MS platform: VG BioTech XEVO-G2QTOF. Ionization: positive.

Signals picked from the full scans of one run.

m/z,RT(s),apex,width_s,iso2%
320.138,147,3.0e2,1,-
317.085,147,3.4e2,1,-
479.094,147,3.1e2,0,-
439.218,147,3.7e2,1,-
642.104,147,3.2e2,2,-
221.092,147,3.0e2,1,-
389.040,147,3.0e2,2,-
145.049,147,4.4e2,1,-
178.094,147,3.0e2,1,-
277.093,148,3.1e2,1,-
461.093,148,2.7e2,1,-
111.019,148,3.2e2,3,-
213.039,148,2.8e2,1,-
122.024,148,2.7e2,1,-
365.199,148,4.0e2,1,-
166.091,148,4.0e2,1,-
202.110,149,4.1e2,1,-
128.951,149,3.8e2,1,-
175.120,149,2.8e2,5,-
141.958,150,4.4e2,3,-
127.042,150,2.9e2,1,-
253.067,150,2.8e2,1,-
110.020,151,4.1e2,1,-
226.078,151,2.7e2,2,-
516.235,152,3.0e2,1,-
158.004,152,3.8e2,1,-
128.951,152,2.8e2,1,-
111.020,152,4.2e2,2,-
355.114,153,3.9e2,2,-
319.131,153,3.5e2,2,-
141.959,153,4.6e2,2,-
310.668,153,2.9e2,1,-
182.987,154,2.8e2,1,-
125.025,154,4.2e2,2,-
199.060,154,5.6e2,1,-
155.072,154,3.8e2,1,-
207.066,155,3.4e2,2,-
305.099,155,2.6e2,1,-
125.022,155,3.7e2,2,-
192.145,155,3.5e2,1,-
125.025,155,3.2e2,1,-
128.951,156,2.6e2,1,-
117.056,156,2.6e2,3,-
110.021,156,4.7e2,2,-
130.964,157,3.5e2,1,-
158.003,157,4.0e2,3,-
392.098,157,3.7e2,1,-
400.155,157,3.6e2,1,-
112.018,158,3.0e2,1,-
130.065,158,5.6e2,1,-
130.964,158,3.2e2,1,-
111.020,158,4.2e2,1,-
141.958,158,3.5e2,1,-
175.119,158,3.0e2,2,-
471.196,159,3.1e2,2,-
238.091,159,2.9e2,1,-
130.069,159,2.8e2,1,-
111.021,160,4.6e2,2,-
471.200,160,3.2e2,1,-
128.951,161,2.7e2,4,-
538.196,161,3.4e2,1,-
110.020,161,4.8e2,3,-
158.001,162,3.1e2,1,-
159.966,162,2.9e2,2,-
175.120,162,3.8e2,2,-
284.994,163,5.6e2,1,-
182.985,164,3.0e2,3,-
141.962,164,2.6e2,1,-
532.165,164,3.6e2,1,-
111.020,164,4.9e2,1,-
141.959,165,4.8e2,7,-
128.952,165,4.2e2,1,-
110.020,166,5.4e2,0,-
158.007,166,3.2e2,1,-
130.967,166,4.2e2,1,-
362.137,166,3.0e2,3,-
111.020,167,4.4e2,3,-
113.964,167,3.4e2,2,-
158.004,168,4.3e2,1,-
110.020,168,5.3e2,2,-
160.078,169,6.1e2,2,-
209.094,169,3.6e2,1,-
146.058,169,2.7e2,1,-
281.100,170,2.9e2,1,-
399.126,170,3.6e2,1,-
344.109,171,2.8e2,1,-
146.061,171,5.3e2,3,-
529.237,171,2.9e2,1,-
475.981,171,5.6e2,3,-
380.059,171,3.8e2,2,-
399.119,171,2.9e2,1,-
763.160,171,6.0e2,2,36
477.979,171,3.0e2,3,-
546.191,171,4.1e2,2,-
196.047,171,3.3e2,1,-
616.079,172,3.9e2,1,-
396.018,172,3.1e2,3,-
474.968,172,2.8e2,1,-
117.091,172,3.2e2,1,-
307.168,172,4.6e2,1,-
155.033,172,5.1e2,1,-
196.051,172,3.2e2,1,-
196.043,172,4.0e2,1,-
164.037,172,3.6e2,3,-
186.956,172,3.1e2,1,-
163.045,172,3.4e2,1,-
358.095,172,3.2e2,1,-
182.049,173,6.5e2,1,-
474.976,173,3.3e2,0,-
307.172,173,3.0e2,1,-
182.045,173,3.0e2,2,-
380.060,173,3.8e2,1,-
343.102,173,3.6e2,1,-
191.031,174,3.3e2,2,-
191.035,174,4.0e2,2,-
181.057,174,2.7e2,1,-
196.049,174,3.2e2,1,-
395.011,174,4.1e2,1,-
146.062,174,3.3e2,1,-
324.093,175,6.1e2,1,-
158.006,175,3.7e2,1,-
342.111,175,4.9e2,1,-
132.051,175,4.4e2,2,-
110.020,176,5.6e2,1,-
158.084,176,3.9e2,1,-
224.094,177,3.1e2,2,-
141.959,177,5.2e2,1,-
110.021,178,5.2e2,1,-
381.178,178,3.0e2,1,-
182.983,179,2.7e2,3,-
158.003,179,4.4e2,5,-
141.961,179,2.7e2,1,-
130.967,179,4.3e2,2,-
179.110,179,3.9e2,2,-
179.115,179,2.6e2,1,-
111.020,179,5.6e2,2,-
110.020,180,5.5e2,1,-
141.959,180,3.4e2,2,-
159.968,180,2.7e2,1,-
186.957,181,6.1e2,6,-
208.064,181,3.0e2,1,-
440.039,181,6.1e2,1,-
226.081,181,5.1e2,2,-
224.069,181,4.5e2,1,-
128.952,181,2.9e2,2,-
175.040,181,4.8e2,2,-
548.034,182,3.2e2,1,-
467.068,182,2.8e2,1,-
416.159,182,4.5e2,2,-
452.116,182,2.8e2,1,-
548.044,182,3.0e2,2,-
381.143,182,5.4e2,1,-
254.103,183,5.4e2,1,-
254.106,183,5.8e2,1,-
224.072,183,4.1e2,2,-
407.067,184,4.6e2,3,-
498.170,184,5.3e2,2,-
817.178,184,3.9e2,2,-
111.022,184,2.7e2,1,-
209.055,184,6.2e2,3,-
235.078,184,3.5e2,2,-
370.124,184,6.1e2,2,-
209.059,184,4.7e2,2,-
189.048,184,3.0e2,3,-
277.171,186,4.2e2,3,-
249.089,186,3.8e2,2,-
502.985,186,3.5e2,2,-
189.053,186,2.8e2,0,-
414.167,186,3.1e2,1,-
110.020,187,4.6e2,1,-
277.167,187,4.6e2,1,-
370.116,187,2.7e2,1,-
158.004,188,4.4e2,3,-
128.951,188,2.7e2,1,-
130.969,188,3.6e2,1,-
339.122,189,5.9e2,2,-
231.052,189,3.1e2,1,-
369.122,189,2.8e2,1,-
158.001,189,2.7e2,1,-
369.111,190,2.6e2,2,-
113.965,190,3.5e2,1,-
130.967,191,5.4e2,1,-
112.017,191,2.8e2,2,-
154.993,191,2.7e2,1,-
110.017,191,3.1e2,1,-
158.003,192,3.7e2,4,-
199.985,192,2.8e2,2,-
128.951,192,3.9e2,1,-
110.020,193,5.6e2,1,-
141.959,193,4.6e2,3,-
199.990,193,2.6e2,1,-
348.163,194,2.7e2,1,-
284.115,194,2.8e2,1,-
159.966,194,2.8e2,1,-
441.146,195,2.7e2,1,-
423.142,195,3.2e2,1,-
130.965,195,5.6e2,3,-
182.985,195,4.3e2,1,-
369.126,195,3.6e2,1,-
158.000,196,3.5e2,1,-
171.149,196,3.1e2,1,-
112.018,196,3.2e2,1,-
110.019,197,5.0e2,2,-
141.961,197,3.2e2,1,-
113.964,197,2.6e2,1,-
174.115,197,2.9e2,1,-
158.004,197,4.5e2,1,-
141.957,198,4.7e2,1,-
381.223,198,3.7e2,2,-
128.109,198,4.3e2,1,-
171.995,198,2.9e2,1,-
374.123,198,5.3e2,2,-
374.116,199,4.5e2,1,-
112.017,199,3.6e2,1,-
128.951,199,2.8e2,3,-
174.114,199,3.7e2,2,-
130.966,199,4.1e2,1,-
159.966,199,3.1e2,1,-
385.053,199,5.6e2,1,-
110.020,200,5.3e2,2,-
182.985,200,4.0e2,2,-
369.121,200,3.4e2,2,-
130.968,200,4.9e2,1,-
364.126,200,4.7e2,2,-
386.128,201,5.6e2,0,-
409.110,201,2.8e2,1,-
312.110,201,3.8e2,2,-
811.209,201,3.2e2,1,-
465.184,201,3.0e2,1,-
432.184,201,5.4e2,1,-
209.072,202,3.8e2,3,-
312.103,202,3.6e2,0,-
387.128,202,3.9e2,1,-
487.050,202,2.8e2,1,-
426.085,202,3.9e2,1,-
182.985,202,3.8e2,2,-
487.058,202,2.8e2,2,-
404.156,202,6.0e2,2,-
415.096,202,3.5e2,1,-
790.282,202,2.9e2,1,-
174.970,202,3.4e2,0,-
141.959,202,5.4e2,2,-
175.118,202,3.0e2,1,-
664.106,203,2.7e2,1,-
409.114,203,5.3e2,1,-
795.237,203,2.7e2,1,-
175.042,203,6.5e2,1,-
426.093,203,3.3e2,1,-
386.119,203,4.8e2,1,-
158.002,204,4.1e2,0,-
182.987,204,4.0e2,1,-
186.958,204,6.4e2,1,-
308.114,204,3.8e2,2,-
141.957,204,3.6e2,2,-
112.017,204,3.0e2,1,-
189.129,205,3.9e2,1,-
419.690,205,3.4e2,0,-
440.038,205,2.9e2,1,-
419.696,205,3.4e2,1,-
175.149,205,3.2e2,2,-
186.959,206,5.0e2,1,-
409.031,206,4.4e2,1,-
175.146,206,3.1e2,1,-
123.117,206,3.8e2,2,-
356.119,206,4.4e2,3,-
440.115,206,3.2e2,1,-
182.985,206,3.0e2,1,-
425.158,206,3.8e2,2,-
158.006,206,2.9e2,2,-
175.116,206,3.2e2,1,-
110.020,206,4.6e2,5,-
355.177,207,3.3e2,2,-
373.129,207,3.2e2,1,-
344.120,207,2.6e2,2,-
123.114,207,3.3e2,1,-
194.065,207,4.4e2,1,-
425.085,207,3.2e2,1,-
111.020,207,5.4e2,2,-
425.077,208,4.1e2,1,-
225.152,208,3.0e2,1,-
425.093,208,5.4e2,1,-
159.966,208,3.1e2,1,-
160.134,208,3.3e2,1,-
226.077,208,3.4e2,1,-
432.189,208,4.0e2,1,-
199.991,208,3.2e2,1,-
113.963,208,3.2e2,1,-
141.959,209,3.2e2,1,-
440.036,209,2.8e2,1,-
404.154,209,5.9e2,2,-
110.017,209,3.1e2,1,-
239.074,209,2.7e2,1,-
161.079,210,5.4e2,2,-
177.079,210,4.3e2,1,-
452.034,210,3.3e2,2,-
401.125,210,4.4e2,1,-
319.146,210,4.8e2,1,-
425.078,210,3.1e2,1,-
383.127,210,3.1e2,2,-
219.060,210,4.2e2,1,-
382.100,210,4.1e2,1,-
532.998,210,3.7e2,1,-
319.141,210,3.2e2,1,-
219.064,210,5.2e2,1,-
269.059,211,3.1e2,2,-
225.073,211,3.8e2,0,-
269.062,211,2.8e2,1,-
401.117,211,2.6e2,1,-
175.041,212,2.7e2,1,-
392.076,212,4.1e2,1,-
705.218,212,4.8e2,1,-
352.102,212,3.9e2,1,-
353.116,212,2.8e2,0,-
440.121,212,3.1e2,1,-
225.077,212,3.3e2,3,-
440.112,213,4.6e2,1,-
227.166,213,5.2e2,1,-
135.116,213,6.0e2,1,-
163.110,213,4.6e2,1,-
433.263,213,3.2e2,2,-
171.148,213,2.7e2,1,-
149.094,213,4.3e2,1,-
161.136,213,4.0e2,1,-
141.958,213,3.4e2,2,-
123.080,213,3.3e2,2,-
130.970,213,3.0e2,1,-
147.117,213,2.6e2,1,-
163.113,214,5.3e2,2,-
418.247,214,4.3e2,1,-
112.021,214,3.0e2,1,-
128.953,214,3.1e2,1,-
161.130,214,3.1e2,1,-
492.148,214,3.9e2,1,-
163.111,215,4.2e2,0,-
225.152,215,4.6e2,1,-
182.984,215,4.3e2,0,-
399.129,215,3.0e2,1,-
237.071,215,3.8e2,1,-
154.991,216,2.9e2,3,-
425.154,216,4.3e2,1,-
211.134,216,2.7e2,1,-
175.148,216,3.0e2,1,-
353.167,216,4.6e2,1,-
128.950,217,3.3e2,2,-
112.019,217,3.1e2,2,-
113.963,217,2.7e2,4,-
211.136,217,3.0e2,1,-
141.959,218,3.7e2,5,-
197.118,218,3.3e2,3,-
186.956,218,6.0e2,5,-
141.962,218,3.2e2,1,-
130.966,218,4.6e2,3,-
189.128,218,3.0e2,0,-
353.175,218,5.6e2,1,-
705.216,218,5.0e2,2,-
161.078,218,3.7e2,1,-
182.985,219,3.5e2,2,-
353.112,219,2.8e2,2,-
208.068,219,4.9e2,1,-
145.052,219,2.7e2,1,-
158.003,219,4.6e2,5,-
130.968,219,4.5e2,2,-
335.160,220,3.8e2,3,-
173.130,220,2.8e2,1,-
208.071,220,2.8e2,1,-
227.165,220,4.1e2,1,-
303.134,220,3.4e2,1,-
175.149,220,3.4e2,2,-
210.158,221,3.2e2,1,-
427.178,221,3.1e2,1,-
182.987,221,2.9e2,3,-
427.173,221,2.7e2,1,-
112.018,222,3.8e2,1,-
355.122,222,3.0e2,1,-
173.101,222,5.0e2,2,-
104.034,222,2.8e2,2,-
354.121,222,3.8e2,1,-
225.151,223,2.6e2,2,-
209.152,223,4.3e2,1,-
182.983,223,3.0e2,1,-
200.092,223,3.6e2,3,-
225.145,223,3.0e2,1,-
225.149,223,2.7e2,2,-
162.055,224,6.5e2,2,-
113.965,224,3.5e2,1,-
207.072,224,2.9e2,1,-
218.101,224,3.0e2,1,-
231.049,225,4.2e2,1,-
175.118,225,2.7e2,3,-
207.067,225,4.2e2,1,-
186.963,225,3.3e2,1,-
207.139,226,3.6e2,1,-
520.181,226,2.7e2,1,-
112.017,226,3.4e2,1,-
353.177,226,2.7e2,1,-
153.126,226,2.7e2,1,-
164.021,227,2.7e2,1,-
443.297,227,5.8e2,1,-
169.976,227,2.7e2,1,-
361.091,227,6.4e2,2,-
